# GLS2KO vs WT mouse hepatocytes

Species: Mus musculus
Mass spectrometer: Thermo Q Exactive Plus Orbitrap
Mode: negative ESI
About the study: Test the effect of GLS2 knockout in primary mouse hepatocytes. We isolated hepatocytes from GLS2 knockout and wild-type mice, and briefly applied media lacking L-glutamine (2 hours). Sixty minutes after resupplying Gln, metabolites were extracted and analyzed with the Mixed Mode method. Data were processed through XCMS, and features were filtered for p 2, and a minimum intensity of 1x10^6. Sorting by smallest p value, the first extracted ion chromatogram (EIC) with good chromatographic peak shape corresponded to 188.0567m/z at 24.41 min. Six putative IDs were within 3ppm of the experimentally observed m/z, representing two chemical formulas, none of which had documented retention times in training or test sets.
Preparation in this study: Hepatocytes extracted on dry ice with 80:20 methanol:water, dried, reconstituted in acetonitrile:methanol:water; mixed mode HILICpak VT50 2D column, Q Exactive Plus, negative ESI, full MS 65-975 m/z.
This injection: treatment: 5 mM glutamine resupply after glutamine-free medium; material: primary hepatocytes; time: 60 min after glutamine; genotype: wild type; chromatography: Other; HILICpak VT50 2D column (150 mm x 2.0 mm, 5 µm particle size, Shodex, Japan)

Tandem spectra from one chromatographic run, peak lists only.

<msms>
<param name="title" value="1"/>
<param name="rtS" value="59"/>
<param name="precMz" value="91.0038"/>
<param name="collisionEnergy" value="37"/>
<x>72.1203 59.5818 81.0473 61.5340</x>
<relInt>100 45 43 36</relInt>
</msms>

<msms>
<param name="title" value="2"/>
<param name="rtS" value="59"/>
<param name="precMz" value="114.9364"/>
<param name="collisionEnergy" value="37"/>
<x>114.9363 102.6255 77.2097 52.0944</x>
<relInt>100 3 3 3</relInt>
</msms>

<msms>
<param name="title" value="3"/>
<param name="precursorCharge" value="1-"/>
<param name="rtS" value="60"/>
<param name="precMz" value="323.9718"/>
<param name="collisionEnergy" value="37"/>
<x>126.9052 251.9505 165.8907</x>
<relInt>100 10 6</relInt>
</msms>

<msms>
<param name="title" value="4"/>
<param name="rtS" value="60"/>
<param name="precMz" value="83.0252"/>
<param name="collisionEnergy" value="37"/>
<x>83.0251 71.0759 53.1417 68.4681 65.9274</x>
<relInt>100 33 6 6 6</relInt>
</msms>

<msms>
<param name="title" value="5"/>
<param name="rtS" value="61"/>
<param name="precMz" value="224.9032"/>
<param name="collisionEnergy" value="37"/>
<x>126.9052</x>
<relInt>100</relInt>
</msms>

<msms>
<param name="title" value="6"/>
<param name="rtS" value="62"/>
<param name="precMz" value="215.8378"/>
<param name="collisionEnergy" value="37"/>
<x>215.8378 126.9048 133.1290 178.1180</x>
<relInt>100 39 2 2</relInt>
</msms>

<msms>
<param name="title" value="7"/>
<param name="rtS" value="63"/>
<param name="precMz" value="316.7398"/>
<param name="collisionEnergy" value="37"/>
<x>316.7399 126.9052 93.1020 223.8324 70.0911 148.1281 154.2026 145.9149</x>
<relInt>100 26 2 2 2 2 2 2</relInt>
</msms>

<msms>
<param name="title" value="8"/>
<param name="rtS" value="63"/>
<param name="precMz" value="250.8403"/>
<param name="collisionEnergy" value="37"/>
<x>100.9462 250.8403 126.9052</x>
<relInt>100 15 6</relInt>
</msms>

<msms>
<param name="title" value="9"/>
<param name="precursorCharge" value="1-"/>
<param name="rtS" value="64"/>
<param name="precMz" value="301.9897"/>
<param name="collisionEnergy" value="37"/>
<x>126.9051 50.7349 146.8036 141.3795 56.6468</x>
<relInt>100 7 7 7 6</relInt>
</msms>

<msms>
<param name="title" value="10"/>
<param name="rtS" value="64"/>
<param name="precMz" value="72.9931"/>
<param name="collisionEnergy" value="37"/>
<x>72.9933 70.2543</x>
<relInt>100 59</relInt>
</msms>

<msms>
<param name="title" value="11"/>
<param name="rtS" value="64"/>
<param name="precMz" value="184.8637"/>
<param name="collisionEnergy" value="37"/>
<x>126.9053 184.8642 105.1475</x>
<relInt>100 37 4</relInt>
</msms>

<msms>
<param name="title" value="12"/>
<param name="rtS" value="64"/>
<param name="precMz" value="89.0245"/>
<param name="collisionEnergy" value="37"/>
<x>89.0249 52.8253</x>
<relInt>100 70</relInt>
</msms>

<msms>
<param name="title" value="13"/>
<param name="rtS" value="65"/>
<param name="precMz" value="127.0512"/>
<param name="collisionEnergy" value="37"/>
<x>126.9050</x>
<relInt>100</relInt>
</msms>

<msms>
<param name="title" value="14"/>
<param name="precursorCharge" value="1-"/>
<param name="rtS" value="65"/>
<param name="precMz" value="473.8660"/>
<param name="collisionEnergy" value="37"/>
<x>276.7998 126.9052 276.8273 101.2414 82.4377</x>
<relInt>100 86 5 5 4</relInt>
</msms>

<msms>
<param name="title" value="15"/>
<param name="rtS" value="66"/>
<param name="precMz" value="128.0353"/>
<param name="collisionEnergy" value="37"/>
<x>128.0353 71.0613 107.5888 56.0328 68.6646 53.8064 89.7453</x>
<relInt>100 76 12 12 12 11 11</relInt>
</msms>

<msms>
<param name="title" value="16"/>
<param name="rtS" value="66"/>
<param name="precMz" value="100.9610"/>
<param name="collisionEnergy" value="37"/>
<x>84.9513</x>
<relInt>100</relInt>
</msms>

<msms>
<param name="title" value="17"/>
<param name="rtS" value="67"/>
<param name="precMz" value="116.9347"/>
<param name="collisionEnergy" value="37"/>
<x>116.9348 73.0296 52.0429</x>
<relInt>100 62 9</relInt>
</msms>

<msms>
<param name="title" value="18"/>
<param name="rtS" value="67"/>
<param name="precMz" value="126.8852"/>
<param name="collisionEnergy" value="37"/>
<x>126.9052 127.0487</x>
<relInt>100 1</relInt>
</msms>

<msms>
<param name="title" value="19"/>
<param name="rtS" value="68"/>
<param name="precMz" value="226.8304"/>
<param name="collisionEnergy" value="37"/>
<x>226.8310 99.9259 70.8384 70.5338 148.4438 210.2773 95.5057 216.2691</x>
<relInt>100 68 38 5 4 4 4 4</relInt>
</msms>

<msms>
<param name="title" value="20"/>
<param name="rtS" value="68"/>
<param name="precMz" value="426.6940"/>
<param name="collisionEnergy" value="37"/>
<x>276.7997 126.9052</x>
<relInt>100 36</relInt>
</msms>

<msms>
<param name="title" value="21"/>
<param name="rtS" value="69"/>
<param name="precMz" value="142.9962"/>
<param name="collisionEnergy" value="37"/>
<x>75.0087 89.9943 62.9038</x>
<relInt>100 12 11</relInt>
</msms>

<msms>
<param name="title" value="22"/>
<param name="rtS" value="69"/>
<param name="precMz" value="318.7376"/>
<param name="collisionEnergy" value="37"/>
<x>318.7374 126.9051 183.9616 137.1830</x>
<relInt>100 26 6 6</relInt>
</msms>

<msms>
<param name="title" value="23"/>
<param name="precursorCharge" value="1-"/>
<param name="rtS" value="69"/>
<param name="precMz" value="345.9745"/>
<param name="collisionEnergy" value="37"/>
<x>100.9462 292.9790 109.1238 200.1751 238.8685 338.1969</x>
<relInt>100 23 21 21 20 18</relInt>
</msms>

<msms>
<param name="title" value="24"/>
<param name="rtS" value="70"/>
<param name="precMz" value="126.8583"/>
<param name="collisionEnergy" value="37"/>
<x>126.9051</x>
<relInt>100</relInt>
</msms>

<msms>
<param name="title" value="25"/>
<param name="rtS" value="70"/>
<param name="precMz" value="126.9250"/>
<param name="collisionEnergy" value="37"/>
<x>126.9050</x>
<relInt>100</relInt>
</msms>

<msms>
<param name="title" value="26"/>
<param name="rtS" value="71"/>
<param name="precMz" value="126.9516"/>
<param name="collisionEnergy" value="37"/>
<x>126.9051</x>
<relInt>100</relInt>
</msms>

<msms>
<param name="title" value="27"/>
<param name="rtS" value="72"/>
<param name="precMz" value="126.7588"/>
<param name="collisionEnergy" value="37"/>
<x>126.9051</x>
<relInt>100</relInt>
</msms>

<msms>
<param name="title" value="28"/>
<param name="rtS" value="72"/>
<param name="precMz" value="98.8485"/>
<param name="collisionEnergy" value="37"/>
<x>82.9542</x>
<relInt>100</relInt>
</msms>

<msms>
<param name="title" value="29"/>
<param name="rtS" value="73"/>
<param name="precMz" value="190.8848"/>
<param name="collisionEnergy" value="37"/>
<x>190.8850 174.8897 86.9583 109.9905</x>
<relInt>100 41 6 5</relInt>
</msms>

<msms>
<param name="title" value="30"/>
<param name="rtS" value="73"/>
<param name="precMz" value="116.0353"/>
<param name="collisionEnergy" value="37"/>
<x>71.9655 71.9619 88.1171</x>
<relInt>100 49 36</relInt>
</msms>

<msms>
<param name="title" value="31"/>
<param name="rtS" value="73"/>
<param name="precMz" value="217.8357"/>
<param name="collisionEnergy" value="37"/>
<x>217.8361 126.9052 75.9356 75.0437</x>
<relInt>100 55 5 5</relInt>
</msms>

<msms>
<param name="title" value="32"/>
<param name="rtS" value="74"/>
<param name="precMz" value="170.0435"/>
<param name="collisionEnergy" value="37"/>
<x>102.0561 134.9942 75.9403 65.9930</x>
<relInt>100 10 10 9</relInt>
</msms>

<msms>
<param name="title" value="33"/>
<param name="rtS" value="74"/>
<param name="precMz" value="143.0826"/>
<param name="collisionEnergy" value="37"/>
<x>75.0088 81.0292 85.0304</x>
<relInt>100 9 9</relInt>
</msms>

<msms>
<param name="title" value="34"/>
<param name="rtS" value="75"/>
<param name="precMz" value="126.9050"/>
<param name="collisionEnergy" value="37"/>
<x>126.9051</x>
<relInt>100</relInt>
</msms>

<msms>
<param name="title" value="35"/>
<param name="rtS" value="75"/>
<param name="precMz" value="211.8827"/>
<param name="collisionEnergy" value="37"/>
<x>126.9050 123.3169 76.6429 165.3062 67.1529 50.9169 135.8743</x>
<relInt>100 7 7 7 6 5 5</relInt>
</msms>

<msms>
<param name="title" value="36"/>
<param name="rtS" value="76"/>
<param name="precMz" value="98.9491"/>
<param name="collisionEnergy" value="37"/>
<x>98.9491 82.9542</x>
<relInt>100 4</relInt>
</msms>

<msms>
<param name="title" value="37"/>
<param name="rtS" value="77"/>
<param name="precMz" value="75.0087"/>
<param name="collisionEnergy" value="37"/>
<x>75.0088 72.9931</x>
<relInt>100 7</relInt>
</msms>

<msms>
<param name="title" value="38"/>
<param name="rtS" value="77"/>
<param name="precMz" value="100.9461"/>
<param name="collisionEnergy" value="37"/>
<x>100.9461 84.9511</x>
<relInt>100 4</relInt>
</msms>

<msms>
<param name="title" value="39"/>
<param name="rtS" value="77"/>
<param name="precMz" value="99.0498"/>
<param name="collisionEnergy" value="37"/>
<x>82.9542</x>
<relInt>100</relInt>
</msms>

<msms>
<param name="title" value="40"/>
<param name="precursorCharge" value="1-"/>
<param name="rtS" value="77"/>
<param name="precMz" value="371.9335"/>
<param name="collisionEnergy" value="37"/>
<x>126.9051</x>
<relInt>100</relInt>
</msms>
